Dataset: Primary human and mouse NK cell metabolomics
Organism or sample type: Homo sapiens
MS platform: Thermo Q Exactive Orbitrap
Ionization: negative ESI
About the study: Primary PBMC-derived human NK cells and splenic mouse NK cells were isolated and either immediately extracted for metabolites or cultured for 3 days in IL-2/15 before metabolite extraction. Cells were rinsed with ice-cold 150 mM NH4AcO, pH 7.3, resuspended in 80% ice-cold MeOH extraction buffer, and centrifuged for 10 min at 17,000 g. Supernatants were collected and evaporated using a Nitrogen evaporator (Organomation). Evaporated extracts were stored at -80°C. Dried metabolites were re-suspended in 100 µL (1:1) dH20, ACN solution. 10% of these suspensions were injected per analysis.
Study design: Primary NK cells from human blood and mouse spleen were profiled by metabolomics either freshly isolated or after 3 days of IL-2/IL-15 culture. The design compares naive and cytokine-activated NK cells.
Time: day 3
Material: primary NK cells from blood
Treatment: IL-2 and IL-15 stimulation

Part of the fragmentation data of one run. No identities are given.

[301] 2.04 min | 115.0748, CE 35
ion at 71.0123, 93; ion at 71.0485, 90; ion at 83.1113, 17; ion at 115.0747, 1000

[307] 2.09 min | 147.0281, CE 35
ion at 61.9868, 455; ion at 85.0274, 625; ion at 87.0069, 561; ion at 95.0502, 410; ion at 147.0282, 1000

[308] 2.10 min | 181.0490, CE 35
ion at 63.0883, 401; ion at 74.0170, 376; ion at 74.9919, 782; ion at 96.9585, 1000; ion at 109.0637, 556; ion at 156.1310, 509

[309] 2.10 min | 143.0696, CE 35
ion at 63.9988, 383; ion at 66.9133, 333; ion at 83.0485, 539; ion at 89.9362, 369; ion at 99.0797, 1000; ion at 101.0591, 937; ion at 118.0395, 671; ion at 132.9306, 379

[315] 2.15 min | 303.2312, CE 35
ion at 50.7998, 287; ion at 60.0535, 313; ion at 60.1254, 315; ion at 60.1382, 311; ion at 62.7802, 283; ion at 65.6130, 338; ion at 66.7888, 326; ion at 69.8421, 314; ion at 74.5758, 388; ion at 107.5754, 375; ion at 270.9465, 366; ion at 303.2321, 1000

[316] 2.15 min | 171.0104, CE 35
ion at 79.9557, 120; ion at 93.0329, 1000; ion at 154.9456, 186

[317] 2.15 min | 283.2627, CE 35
ion at 175.9347, 5; ion at 224.8264, 5; ion at 283.2627, 1000

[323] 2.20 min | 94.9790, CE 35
ion at 76.9684, 1000; ion at 94.9790, 479

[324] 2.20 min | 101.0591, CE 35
ion at 56.9942, 23; ion at 60.9915, 16; ion at 74.9923, 25; ion at 101.0591, 1000

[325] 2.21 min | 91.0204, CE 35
ion at 74.9892, 1000; ion at 75.9606, 99; ion at 91.0204, 185

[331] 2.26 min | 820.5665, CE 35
ion at 78.9575, 188; ion at 124.9993, 424; ion at 152.9939, 114; ion at 163.0151, 50; ion at 179.0107, 63; ion at 255.2316, 846; ion at 281.2472, 1000; ion at 281.2791, 36; ion at 283.2622, 34

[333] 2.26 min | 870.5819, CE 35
ion at 78.9572, 200; ion at 124.9990, 303; ion at 152.9940, 133; ion at 165.0911, 76; ion at 168.0413, 64; ion at 255.2324, 80; ion at 259.2419, 104; ion at 283.2626, 1000; ion at 283.2918, 81; ion at 303.2318, 551; ion at 394.0966, 47

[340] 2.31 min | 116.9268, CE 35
ion at 57.0327, 10; ion at 71.0486, 17; ion at 73.0277, 38; ion at 90.9699, 10; ion at 99.0071, 12; ion at 99.9241, 212; ion at 114.0801, 10; ion at 116.9268, 1000

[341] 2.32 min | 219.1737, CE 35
ion at 91.9566, 7; ion at 152.0696, 8; ion at 219.1739, 1000

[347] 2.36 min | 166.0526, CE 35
ion at 79.9557, 333; ion at 80.9636, 34; ion at 166.0527, 1000

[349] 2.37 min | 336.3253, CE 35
ion at 50.2675, 17; ion at 53.1616, 20; ion at 58.0282, 55; ion at 60.8032, 19; ion at 91.1690, 28; ion at 177.4167, 22; ion at 183.5726, 28; ion at 200.6243, 23; ion at 202.2491, 24; ion at 231.6453, 27; ion at 336.3259, 1000

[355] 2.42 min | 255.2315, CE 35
ion at 166.0528, 9; ion at 255.2315, 1000

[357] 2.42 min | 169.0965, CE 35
ion at 71.0122, 69; ion at 125.0960, 42; ion at 169.0968, 1000

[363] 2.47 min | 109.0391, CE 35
ion at 56.3661, 822; ion at 63.4554, 771; ion at 66.9811, 982; ion at 77.6614, 809; ion at 83.0483, 1000

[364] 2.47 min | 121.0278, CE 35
ion at 79.9557, 335; ion at 93.0329, 151; ion at 94.9914, 39; ion at 108.0199, 24; ion at 121.0279, 1000

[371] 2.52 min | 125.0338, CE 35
ion at 124.9895, 125; ion at 125.0243, 177; ion at 125.0339, 1000; ion at 125.0591, 297

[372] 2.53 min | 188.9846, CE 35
ion at 65.9322, 496; ion at 85.0277, 577; ion at 87.0067, 689; ion at 109.0279, 890; ion at 111.0070, 1000; ion at 163.1231, 506

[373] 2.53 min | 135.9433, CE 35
ion at 109.9403, 1000; ion at 135.9434, 627

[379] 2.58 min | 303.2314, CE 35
ion at 95.0295, 607; ion at 108.8569, 588; ion at 259.2416, 651; ion at 303.2318, 1000

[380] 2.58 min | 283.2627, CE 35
ion at 51.9410, 5; ion at 90.0705, 7; ion at 283.2627, 1000

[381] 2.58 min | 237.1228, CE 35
ion at 193.1328, 137; ion at 235.2732, 29; ion at 237.1233, 1000

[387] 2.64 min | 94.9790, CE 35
ion at 76.9684, 1000; ion at 94.9790, 478

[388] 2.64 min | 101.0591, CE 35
ion at 56.9941, 25; ion at 74.9922, 30; ion at 101.0591, 1000

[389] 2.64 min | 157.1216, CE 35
ion at 90.9700, 94; ion at 107.1316, 19; ion at 113.0591, 134; ion at 129.0546, 20; ion at 157.1217, 1000

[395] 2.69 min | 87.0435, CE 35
ion at 57.8478, 28; ion at 66.7344, 27; ion at 79.9424, 33; ion at 87.0435, 1000
